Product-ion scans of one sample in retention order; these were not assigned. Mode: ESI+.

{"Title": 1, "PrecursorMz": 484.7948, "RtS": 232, "data": [[116.0685, 48], [120.0816, 33], [132.0978, 100], [183.0946, 29], [199.1280, 29], [201.1187, 27], [211.1525, 39], [215.1404, 53], [222.0962, 31], [229.1491, 85], [230.1303, 28], [236.1166, 33], [238.1214, 36], [244.1150, 43], [245.1193, 27], [263.1454, 36], [268.1985, 45], [269.1382, 28], [279.1725, 41], [280.1678, 33], [286.1046, 30], [296.1932, 61], [311.0748, 32], [329.0735, 27], [340.1557, 27], [342.1751, 39], [361.1096, 29], [372.1584, 29], [376.2235, 30], [379.2230, 28], [397.2422, 52], [398.2443, 31], [428.2287, 37], [466.3060, 29], [473.2733, 39], [474.2625, 33]]}

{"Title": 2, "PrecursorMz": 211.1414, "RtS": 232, "data": [[110.0632, 9], [146.0227, 9], [149.0617, 11], [211.1398, 100]]}

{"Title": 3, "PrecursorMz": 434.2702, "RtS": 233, "data": [[120.0820, 31], [132.0863, 35], [132.1042, 25], [138.0958, 18], [164.9983, 21], [169.1275, 46], [197.1316, 49], [212.1364, 20], [215.1323, 27], [217.1324, 24], [221.1269, 24], [225.1006, 22], [229.1631, 19], [230.1158, 18], [242.1850, 23], [254.0945, 26], [263.1376, 19], [267.1617, 30], [279.1746, 25], [295.6825, 25], [296.1941, 93], [297.1906, 39], [303.1520, 23], [309.0907, 23], [314.1878, 24], [323.1419, 19], [340.1388, 20], [342.1852, 44], [343.1412, 21], [367.2777, 27], [393.2330, 32], [393.2544, 28], [395.2578, 100], [396.2618, 38], [411.6888, 29], [432.2102, 22]]}

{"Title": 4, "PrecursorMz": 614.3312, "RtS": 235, "data": [[116.0711, 12], [120.0828, 15], [130.0817, 10], [183.1469, 38], [197.1370, 9], [211.1445, 45], [215.1433, 36], [217.1331, 12], [229.1531, 63], [230.1109, 30], [230.1586, 9], [231.1186, 10], [235.0556, 10], [243.1237, 11], [244.1366, 11], [245.0923, 9], [261.1323, 79], [262.1399, 10], [263.1219, 10], [287.1233, 11], [289.0832, 11], [289.1293, 37], [290.1266, 13], [298.2110, 10], [299.2197, 11], [326.2053, 100], [327.2142, 11], [328.2059, 10], [342.1797, 16], [344.1676, 26], [360.1984, 9], [395.2657, 12], [499.2451, 30], [611.3200, 17], [612.3134, 22], [614.3320, 30]]}

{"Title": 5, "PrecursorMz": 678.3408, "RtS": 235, "data": [[116.0718, 19], [183.1474, 53], [184.1446, 8], [199.1102, 8], [201.1201, 8], [211.1454, 41], [215.1410, 13], [226.1185, 11], [228.1304, 11], [229.1539, 29], [230.1066, 15], [231.1165, 8], [233.1251, 13], [234.1223, 8], [240.0472, 20], [245.1283, 15], [251.1484, 10], [258.0587, 54], [261.1248, 18], [263.1399, 9], [275.1796, 12], [303.1653, 8], [325.1405, 100], [326.1498, 25], [326.2076, 58], [327.2024, 12], [344.1762, 13], [353.1347, 59], [354.1426, 21], [360.1930, 16], [365.2224, 9], [376.1812, 26], [450.1775, 12], [563.2726, 30], [564.2858, 8], [678.3339, 86]]}

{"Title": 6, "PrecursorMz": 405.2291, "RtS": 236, "data": [[147.0379, 9], [147.0746, 29], [149.0744, 16], [158.0616, 9], [166.0809, 11], [197.1642, 10], [211.1341, 11], [215.1413, 9], [223.1413, 20], [227.0453, 9], [227.0860, 10], [229.1342, 18], [230.1405, 9], [231.1239, 9], [244.0323, 9], [244.1311, 100], [245.1294, 25], [259.1046, 14], [270.3005, 9], [275.1570, 11], [279.1817, 9], [282.0973, 10], [283.1693, 12], [284.1154, 9], [304.1852, 9], [310.1507, 9], [312.1997, 11], [320.2124, 10], [324.1541, 16], [324.2106, 20], [325.2161, 13], [342.2105, 14], [352.1974, 13], [370.2137, 32], [374.1917, 9], [392.2719, 9]]}

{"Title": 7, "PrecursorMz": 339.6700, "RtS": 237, "data": [[86.0986, 8], [113.1147, 7], [116.0707, 100], [151.0885, 7], [163.0767, 10], [167.1220, 4], [169.1304, 10], [172.0774, 15], [184.1396, 5], [185.1611, 4], [197.0564, 7], [201.0896, 7], [211.1362, 8], [212.0577, 5], [212.1221, 12], [213.0843, 7], [229.1583, 6], [231.1175, 9], [232.1439, 3], [237.1236, 7], [240.0520, 10], [241.1013, 7], [244.1665, 6], [257.0804, 16], [258.0648, 42], [260.0687, 10], [267.1101, 7], [279.2121, 5], [283.0971, 7], [297.1333, 9], [298.1375, 8], [323.1567, 4], [324.2289, 5], [325.1412, 61], [326.1447, 9], [332.1360, 6]]}

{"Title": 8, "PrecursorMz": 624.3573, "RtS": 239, "data": [[116.0671, 3], [229.1534, 24], [243.9371, 3], [245.1087, 3], [245.9329, 3], [248.9880, 2], [269.9326, 3], [290.9352, 2], [291.9370, 2], [326.2071, 2], [393.9647, 3], [475.9751, 2], [477.9922, 3], [540.0110, 8], [621.9501, 5], [622.0274, 100]]}

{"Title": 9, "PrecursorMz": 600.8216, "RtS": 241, "data": [[86.0914, 13], [167.1527, 15], [174.0987, 13], [183.1502, 17], [185.1633, 15], [195.0899, 11], [201.0827, 13], [211.1503, 16], [217.1332, 16], [229.1529, 100], [231.1544, 16], [241.1607, 11], [244.1220, 14], [247.1137, 26], [271.1411, 15], [279.0849, 12], [286.1795, 21], [310.2180, 12], [312.1635, 12], [323.1793, 12], [326.2034, 12], [329.1106, 12], [344.1734, 15], [360.1969, 17], [383.2282, 80], [384.2353, 16], [399.2049, 14], [400.2109, 16], [401.2378, 12], [411.2241, 52], [412.2272, 18], [461.2786, 17], [485.2380, 11], [574.2574, 12], [575.3041, 16], [583.3073, 15]]}

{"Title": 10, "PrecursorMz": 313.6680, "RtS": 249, "data": [[85.0987, 2], [86.0968, 4], [116.0705, 92], [117.0665, 6], [118.0753, 2], [160.0493, 8], [178.0583, 8], [183.1467, 10], [184.1431, 8], [188.0455, 10], [200.1605, 6], [205.0430, 2], [206.0023, 2], [206.0525, 17], [211.1412, 9], [231.0854, 3], [255.1139, 2], [273.1328, 100], [274.1404, 15], [275.1389, 5], [277.2136, 3], [301.0418, 3], [301.1283, 67], [302.0593, 2], [302.1288, 11], [303.1346, 3]]}

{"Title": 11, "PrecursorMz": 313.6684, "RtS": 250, "data": [[86.0669, 3], [91.0543, 3], [113.1268, 3], [114.0525, 3], [116.0706, 58], [117.0673, 6], [160.0483, 20], [178.0269, 3], [178.0645, 5], [179.0527, 3], [183.1039, 3], [183.1478, 6], [184.1514, 3], [188.0413, 10], [200.1361, 4], [200.1669, 21], [204.8363, 3], [206.0240, 2], [206.0572, 30], [207.0573, 7], [211.1439, 7], [213.0796, 3], [213.1178, 3], [273.0761, 2], [273.1360, 100], [274.1393, 27], [275.1462, 2], [277.2111, 7], [295.2247, 13], [296.2443, 4], [301.0573, 2], [301.0900, 6], [301.1283, 53], [302.0876, 3], [302.1373, 8], [303.1285, 3]]}

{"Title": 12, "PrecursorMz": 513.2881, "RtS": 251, "data": [[104.0538, 14], [109.0716, 16], [116.0692, 21], [120.0828, 22], [126.0581, 31], [138.1135, 22], [155.0663, 15], [163.0657, 18], [166.0615, 18], [166.0820, 31], [171.1500, 47], [186.0564, 22], [199.1447, 26], [204.1369, 18], [209.1030, 22], [211.1407, 21], [227.0999, 20], [229.1511, 100], [231.1736, 17], [242.1528, 16], [245.1158, 95], [252.1374, 16], [261.1162, 15], [261.1605, 18], [279.1630, 23], [282.1497, 17], [283.0887, 18], [301.1496, 17], [350.1346, 16], [351.2539, 19], [366.2933, 17], [375.2395, 16], [404.7095, 27], [414.2466, 24], [459.2742, 16], [511.3086, 19]]}

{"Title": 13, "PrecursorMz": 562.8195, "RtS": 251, "data": [[116.0664, 39], [118.0862, 58], [143.1138, 26], [158.0606, 22], [171.1480, 33], [185.0815, 23], [199.1027, 32], [199.1414, 50], [207.1144, 28], [211.1422, 32], [227.1039, 36], [228.0981, 24], [229.1100, 28], [229.1511, 96], [230.1582, 70], [244.1093, 27], [245.1263, 31], [274.1119, 27], [277.1247, 33], [296.2049, 26], [308.1991, 24], [314.1825, 26], [332.2100, 22], [335.1981, 23], [344.1323, 32], [344.1791, 100], [350.0873, 29], [361.1938, 22], [375.2572, 32], [395.2263, 26], [428.2724, 22], [455.2190, 25], [455.2788, 25], [464.2542, 24], [464.7202, 38], [539.3354, 27]]}

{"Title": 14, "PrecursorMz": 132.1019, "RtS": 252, "data": [[83.9251, 17], [132.1033, 100]]}

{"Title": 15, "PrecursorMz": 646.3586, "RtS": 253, "data": [[102.0451, 17], [120.0636, 13], [120.0801, 14], [126.0500, 17], [133.0688, 20], [160.1142, 17], [182.0656, 14], [211.1495, 22], [213.1583, 17], [215.1490, 15], [223.0892, 14], [229.1485, 37], [235.1206, 13], [245.1125, 16], [245.1405, 13], [254.1157, 14], [260.1071, 14], [263.1393, 27], [278.1545, 14], [287.1744, 27], [294.1833, 14], [344.1732, 28], [348.1947, 14], [360.1272, 18], [360.1909, 100], [361.1889, 40], [378.6662, 14], [384.2326, 28], [400.1257, 17], [473.2883, 25], [518.2681, 14], [519.2856, 14], [643.4025, 15], [644.0027, 28], [644.3464, 14], [646.3674, 51]]}

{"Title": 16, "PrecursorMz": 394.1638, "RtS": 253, "data": [[103.0581, 16], [167.0674, 12], [168.0815, 36], [182.0811, 15], [185.0799, 16], [197.1223, 24], [198.1262, 23], [227.1616, 17], [236.1208, 25], [245.1372, 15], [249.1627, 14], [255.3153, 14], [263.1055, 11], [266.9937, 14], [288.1384, 30], [292.1415, 17], [303.1275, 11], [304.1354, 27], [305.1441, 14], [306.0945, 20], [306.1343, 11], [315.1173, 17], [316.1299, 35], [317.1301, 19], [331.1470, 17], [332.1377, 22], [334.1099, 17], [334.1355, 27], [335.1462, 11], [346.1208, 19], [346.1747, 13], [366.7259, 14], [370.1878, 18], [376.1508, 13], [377.1612, 15], [394.1610, 100]]}

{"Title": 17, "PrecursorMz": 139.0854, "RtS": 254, "data": [[110.0820, 13], [120.0470, 12], [121.0702, 16], [139.0888, 100]]}

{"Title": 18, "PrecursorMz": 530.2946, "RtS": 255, "data": [[116.0727, 36], [149.0664, 12], [155.0818, 24], [159.0661, 9], [160.1166, 11], [166.0875, 9], [171.1469, 9], [183.1453, 10], [184.0591, 9], [201.1210, 8], [213.1148, 9], [225.0854, 10], [227.0960, 11], [229.1511, 100], [230.1547, 20], [244.1315, 12], [245.1302, 11], [250.1158, 10], [264.1248, 13], [266.1083, 10], [271.1320, 10], [274.1436, 9], [276.1049, 13], [285.1462, 12], [287.1111, 13], [302.1503, 12], [303.1082, 10], [307.1925, 10], [326.2235, 13], [376.2141, 9], [398.1981, 9], [420.1978, 9], [471.2514, 11], [512.2655, 10], [527.2070, 9], [530.2917, 59]]}

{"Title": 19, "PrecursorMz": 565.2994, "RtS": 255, "data": [[116.0707, 5], [171.1474, 12], [175.0936, 4], [193.0972, 34], [199.1237, 4], [213.0896, 4], [215.1357, 4], [217.1282, 5], [221.0918, 38], [222.0828, 4], [226.1159, 15], [227.1035, 4], [229.1554, 7], [230.1136, 100], [231.0811, 4], [231.1147, 10], [244.0983, 4], [244.1285, 4], [245.1309, 4], [247.1301, 4], [318.1448, 5], [326.2042, 4], [330.1769, 4], [339.2004, 4], [342.1776, 4], [344.1784, 20], [345.1881, 7], [346.1881, 3], [446.2060, 5], [455.2633, 6], [456.2677, 4], [468.2567, 5], [486.2633, 4], [540.3145, 4], [559.3034, 4], [563.2705, 6]]}

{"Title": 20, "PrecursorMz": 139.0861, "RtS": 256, "data": [[120.0409, 2], [121.0706, 13], [122.0549, 4], [139.0844, 100]]}

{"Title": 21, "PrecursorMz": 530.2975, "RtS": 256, "data": [[102.0605, 11], [109.0871, 12], [116.0691, 11], [120.0700, 11], [146.0458, 11], [156.1418, 12], [174.0935, 21], [185.1275, 17], [187.0511, 12], [213.1283, 12], [226.1156, 16], [227.1039, 14], [229.0958, 12], [229.1516, 86], [230.1563, 31], [234.0290, 19], [237.1281, 14], [266.0967, 12], [271.1371, 19], [274.1493, 14], [290.1458, 15], [299.1292, 14], [303.1481, 16], [338.1692, 12], [340.1476, 13], [362.1980, 15], [366.1649, 13], [367.2168, 12], [376.2265, 18], [377.2376, 12], [399.1967, 15], [437.1974, 12], [472.2255, 11], [484.2034, 11], [528.2689, 24], [530.3025, 100]]}

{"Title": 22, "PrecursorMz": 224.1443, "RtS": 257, "data": [[84.0408, 7], [115.0531, 35], [168.0680, 27], [181.0693, 20], [182.0782, 15], [183.0980, 25], [184.0821, 26], [197.0939, 21], [201.0971, 45], [201.1306, 100], [219.0880, 8], [219.1414, 41], [224.1467, 73]]}

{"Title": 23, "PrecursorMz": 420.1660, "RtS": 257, "data": [[106.0488, 15], [116.0683, 20], [128.1100, 28], [175.0573, 35], [196.1141, 12], [199.1049, 14], [203.1112, 18], [215.1334, 25], [227.1199, 15], [228.0853, 19], [229.0970, 18], [230.1018, 22], [231.1221, 44], [232.1176, 17], [245.1200, 18], [247.0969, 16], [256.1487, 19], [257.0945, 19], [261.0740, 35], [263.0576, 16], [268.0976, 14], [273.1322, 22], [275.1199, 35], [287.0873, 16], [288.1030, 17], [294.1169, 24], [301.1255, 15], [303.1066, 18], [341.1501, 19], [343.1278, 19], [358.1723, 12], [374.1024, 21], [374.1337, 24], [400.1496, 16], [413.1444, 20], [420.1628, 100]]}

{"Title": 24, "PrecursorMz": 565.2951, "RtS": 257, "data": [[104.0500, 26], [116.0662, 38], [118.0840, 46], [156.0706, 30], [171.1510, 44], [193.1012, 33], [195.0746, 22], [195.1131, 20], [200.1329, 32], [201.1226, 20], [213.1684, 22], [217.1281, 27], [221.0943, 65], [226.1058, 26], [227.0989, 39], [228.2100, 21], [229.1534, 45], [230.1134, 100], [230.1544, 44], [248.1401, 25], [278.0352, 27], [292.6823, 20], [296.1935, 35], [306.1642, 22], [343.1818, 31], [344.0773, 22], [344.1806, 77], [346.1646, 22], [346.1849, 23], [359.2177, 21], [362.1891, 21], [428.2479, 26], [455.2599, 24], [468.2509, 29], [494.2881, 21], [562.3016, 20]]}

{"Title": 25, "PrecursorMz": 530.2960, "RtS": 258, "data": [[86.0992, 13], [116.0686, 22], [121.0897, 11], [127.0799, 15], [154.0863, 11], [155.0747, 28], [166.0827, 28], [168.1945, 12], [170.0652, 12], [182.1317, 14], [188.0661, 16], [215.1405, 13], [225.2007, 11], [229.1138, 21], [229.1515, 61], [239.0883, 12], [260.1665, 15], [264.1568, 25], [271.1199, 14], [279.0994, 11], [299.1403, 14], [302.1595, 11], [314.0109, 11], [337.0816, 12], [349.6831, 18], [358.1906, 15], [362.1613, 18], [376.2205, 17], [386.1171, 12], [395.2016, 12], [420.2024, 14], [451.0790, 12], [468.2385, 13], [473.1669, 10], [507.2193, 16], [530.3025, 100]]}

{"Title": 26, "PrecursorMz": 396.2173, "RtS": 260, "data": [[101.0608, 14], [106.0319, 12], [161.0506, 12], [169.0694, 10], [169.1302, 14], [178.0893, 9], [183.1517, 20], [186.1017, 10], [194.1101, 14], [201.0625, 11], [203.1155, 11], [213.0107, 11], [229.1092, 10], [229.1569, 100], [230.1442, 10], [240.0503, 25], [244.1368, 18], [245.0929, 9], [258.0643, 64], [266.1339, 30], [281.1114, 15], [282.1542, 13], [294.0824, 18], [294.1255, 9], [301.1007, 9], [301.1374, 10], [316.1276, 11], [321.1155, 16], [325.1385, 63], [326.1461, 21], [350.0988, 9], [353.0865, 12], [353.1375, 42], [354.1383, 20], [372.1795, 12], [375.1257, 13]]}

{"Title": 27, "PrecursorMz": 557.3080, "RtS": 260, "data": [[114.0748, 20], [116.0697, 16], [117.0771, 13], [154.1195, 16], [167.0526, 18], [195.1545, 16], [199.1205, 16], [212.1043, 18], [213.0819, 18], [215.1359, 40], [217.1373, 14], [229.1542, 34], [244.0564, 12], [245.0744, 13], [245.1144, 81], [246.1193, 14], [250.0766, 18], [257.1291, 28], [263.1371, 28], [301.2000, 15], [308.1380, 12], [326.1664, 16], [326.1931, 16], [326.2198, 24], [342.1796, 30], [343.2033, 16], [360.1961, 100], [365.2171, 14], [366.1336, 17], [371.1100, 17], [383.1963, 13], [388.1532, 16], [429.1708, 12], [440.2014, 15], [481.2893, 13], [510.2789, 14]]}

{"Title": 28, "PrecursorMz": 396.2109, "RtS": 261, "data": [[91.0496, 10], [95.0011, 8], [102.0563, 10], [179.8064, 7], [183.1520, 13], [184.0914, 9], [194.0987, 8], [195.1135, 7], [198.1152, 7], [215.1267, 12], [229.1027, 8], [229.1515, 100], [230.1561, 15], [231.1262, 12], [244.1302, 9], [246.1465, 6], [255.0848, 7], [256.0956, 7], [258.0658, 35], [266.1285, 7], [273.1102, 15], [273.1389, 6], [277.0836, 8], [279.1942, 9], [295.1150, 7], [296.0395, 8], [297.0083, 7], [325.1416, 41], [326.1469, 22], [328.1655, 7], [350.1478, 8], [353.1326, 18], [354.1310, 7], [376.1678, 8], [394.0963, 7], [394.1478, 7]]}

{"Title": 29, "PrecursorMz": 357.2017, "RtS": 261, "data": [[86.0969, 15], [134.0402, 6], [167.0606, 35], [168.0580, 15], [179.1135, 15], [183.0907, 13], [185.0732, 24], [197.1275, 10], [205.0690, 12], [211.0852, 8], [213.1427, 6], [229.1485, 14], [230.1508, 11], [239.0769, 7], [244.1253, 11], [247.0851, 14], [247.1214, 100], [257.1458, 18], [275.1156, 16], [276.1133, 19], [280.1609, 13], [288.0346, 11], [292.1035, 34], [293.1197, 19], [310.1121, 24]]}

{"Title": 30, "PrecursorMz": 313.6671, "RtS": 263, "data": [[86.0924, 4], [99.1194, 3], [116.0695, 100], [117.0753, 8], [123.1199, 7], [125.0943, 5], [157.0808, 4], [180.0734, 5], [183.1426, 3], [188.0426, 11], [201.1090, 5], [205.0030, 3], [205.0680, 7], [206.0494, 6], [207.0434, 4], [211.1409, 8], [217.0691, 4], [222.0879, 4], [226.1589, 3], [229.1650, 5], [231.1123, 7], [233.1332, 3], [233.2093, 4], [243.0042, 4], [243.0916, 3], [245.0734, 4], [252.1467, 4], [255.1183, 5], [260.1106, 3], [268.9854, 3], [273.0956, 3], [273.1316, 68], [276.2407, 4], [291.1128, 3], [301.1290, 21], [302.1273, 12]]}

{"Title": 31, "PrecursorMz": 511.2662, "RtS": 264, "data": [[136.0841, 20], [163.0685, 13], [173.0975, 24], [180.1176, 18], [199.1621, 28], [215.1701, 16], [217.1218, 21], [227.1187, 23], [229.1485, 36], [230.1523, 16], [235.1092, 15], [242.1575, 15], [244.1205, 17], [245.1092, 100], [246.1223, 13], [261.1671, 13], [266.0414, 12], [269.1883, 16], [273.1338, 28], [279.1123, 17], [280.1414, 16], [299.0571, 17], [301.1309, 20], [308.1393, 22], [340.1574, 15], [355.1655, 21], [369.0925, 19], [398.1791, 21], [406.2129, 12], [473.2871, 24], [492.2921, 12], [495.2187, 13], [496.2744, 15], [503.2534, 14], [508.1945, 15], [508.2395, 13]]}

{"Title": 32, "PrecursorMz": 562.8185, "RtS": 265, "data": [[118.0790, 17], [132.0929, 20], [133.1028, 20], [160.0578, 18], [163.0631, 18], [169.1275, 21], [171.1488, 43], [185.0927, 34], [199.1068, 22], [199.1445, 32], [204.9876, 21], [210.1293, 25], [211.1526, 19], [217.1344, 19], [225.1136, 23], [237.1302, 26], [239.0594, 18], [245.1108, 34], [261.1578, 31], [294.1129, 18], [296.1738, 19], [327.0456, 22], [328.2280, 19], [332.1344, 23], [334.1540, 18], [342.1752, 38], [344.1797, 100], [358.1808, 18], [360.1917, 34], [393.2324, 21], [405.2005, 19], [427.2698, 46], [455.2605, 31], [472.2668, 18], [511.1710, 19], [522.3063, 18]]}

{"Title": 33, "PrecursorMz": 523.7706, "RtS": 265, "data": [[116.0715, 19], [120.0894, 15], [158.0616, 29], [174.0550, 20], [179.1160, 15], [183.1474, 23], [210.0895, 16], [215.0983, 16], [217.1350, 15], [227.1798, 18], [229.1483, 100], [230.1485, 15], [245.1280, 33], [259.1464, 15], [260.1415, 18], [261.1556, 16], [265.1469, 16], [266.1383, 18], [271.1151, 17], [272.1598, 21], [289.1223, 23], [289.1542, 51], [294.1363, 30], [311.2204, 17], [326.2193, 19], [342.2181, 17], [344.1974, 16], [364.0889, 16], [372.1090, 18], [395.1609, 21], [400.2011, 24], [402.1485, 16], [435.2605, 19], [479.2445, 15], [493.2801, 17], [517.2386, 30]]}

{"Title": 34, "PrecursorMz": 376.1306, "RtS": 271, "data": [[147.0830, 9], [149.0581, 7], [161.9051, 8], [167.0666, 27], [168.0641, 17], [185.0732, 16], [186.0665, 9], [194.0592, 7], [195.0582, 9], [210.0957, 9], [213.0606, 15], [214.2694, 3], [223.0631, 5], [229.1419, 7], [233.1016, 11], [242.0864, 8], [244.1220, 7], [244.1676, 13], [259.1505, 8], [260.2383, 11], [263.1407, 6], [285.1034, 6], [302.0305, 3], [312.1122, 8], [324.2286, 7], [326.2102, 7], [330.1161, 29], [331.1328, 27], [331.1729, 6], [332.1123, 4], [339.2477, 9], [353.1902, 6], [358.2390, 8], [365.1400, 8], [374.2909, 6], [376.1303, 100]]}

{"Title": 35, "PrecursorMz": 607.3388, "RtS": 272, "data": [[101.0714, 29], [115.0807, 18], [132.1026, 23], [169.0711, 27], [198.1309, 24], [199.1446, 19], [202.0789, 22], [213.0886, 21], [217.1017, 46], [227.0931, 43], [228.1209, 22], [229.1562, 34], [230.1160, 25], [231.1203, 31], [233.0956, 24], [233.1314, 20], [245.1211, 84], [259.1743, 30], [276.0865, 18], [280.1485, 18], [298.1508, 25], [326.1714, 26], [326.2278, 19], [334.1748, 20], [344.1804, 100], [345.1535, 18], [380.1188, 25], [394.2832, 18], [455.2667, 18], [456.2636, 27], [499.1626, 19], [536.3079, 21], [563.9532, 18], [583.3058, 26], [584.3118, 27], [585.3157, 18]]}

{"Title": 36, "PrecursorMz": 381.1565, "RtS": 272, "data": [[105.0328, 28], [116.0660, 6], [118.0861, 4], [129.1075, 3], [142.0848, 3], [163.0704, 3], [168.0943, 3], [179.0387, 3], [180.1093, 3], [199.1357, 3], [220.1134, 3], [229.1163, 3], [229.1476, 4], [231.1286, 8], [239.1485, 3], [245.1113, 4], [251.1361, 3], [252.0310, 2], [252.1397, 2], [255.1027, 4], [257.1235, 2], [266.1858, 3], [273.1135, 3], [273.1365, 10], [274.1276, 3], [295.1039, 3], [308.1333, 3], [317.1086, 5], [334.9306, 4], [338.1641, 3], [342.1931, 2], [344.1796, 3], [345.1915, 4], [348.1480, 2], [349.1909, 4], [381.1531, 100]]}

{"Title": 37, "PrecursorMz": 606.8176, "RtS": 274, "data": [[136.0736, 22], [159.0959, 11], [183.1400, 10], [203.1007, 10], [209.1607, 9], [217.1330, 13], [229.1469, 12], [230.1107, 100], [231.1188, 13], [237.1543, 9], [240.1859, 12], [244.1266, 11], [248.0408, 10], [252.1125, 9], [252.1420, 10], [253.1256, 10], [260.1298, 10], [281.1575, 11], [293.0386, 10], [303.1566, 8], [322.1702, 9], [334.1830, 11], [337.2266, 20], [344.1809, 15], [358.2207, 9], [365.2130, 13], [375.1867, 11], [415.2466, 9], [434.2727, 10], [472.3065, 12], [474.2705, 10], [487.2654, 9], [582.3466, 11], [594.3246, 10], [604.2137, 13], [605.3015, 10]]}

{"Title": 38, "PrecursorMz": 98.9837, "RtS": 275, "data": [[94.0064, 8], [98.9844, 100]]}

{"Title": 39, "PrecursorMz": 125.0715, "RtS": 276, "data": [[124.0870, 47], [125.0366, 18], [125.0724, 100]]}

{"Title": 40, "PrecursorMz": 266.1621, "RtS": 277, "data": [[120.0834, 10], [155.9837, 3], [177.1261, 8], [183.0679, 9], [197.0619, 2], [208.0949, 9], [219.0752, 7], [234.1228, 7], [237.1036, 7], [239.1367, 7], [242.1053, 12], [249.1711, 9], [253.1955, 6], [266.1614, 100]]}

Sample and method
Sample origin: Staphylococcus epidermidis
MS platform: maXis
Medium: Tryptic Soy Broth
Material: bacterial culture supernatant extract
Extract: methanol
Setting: healthy human skin isolate
Project: Staphylococcus healthy skin isolates
MassIVE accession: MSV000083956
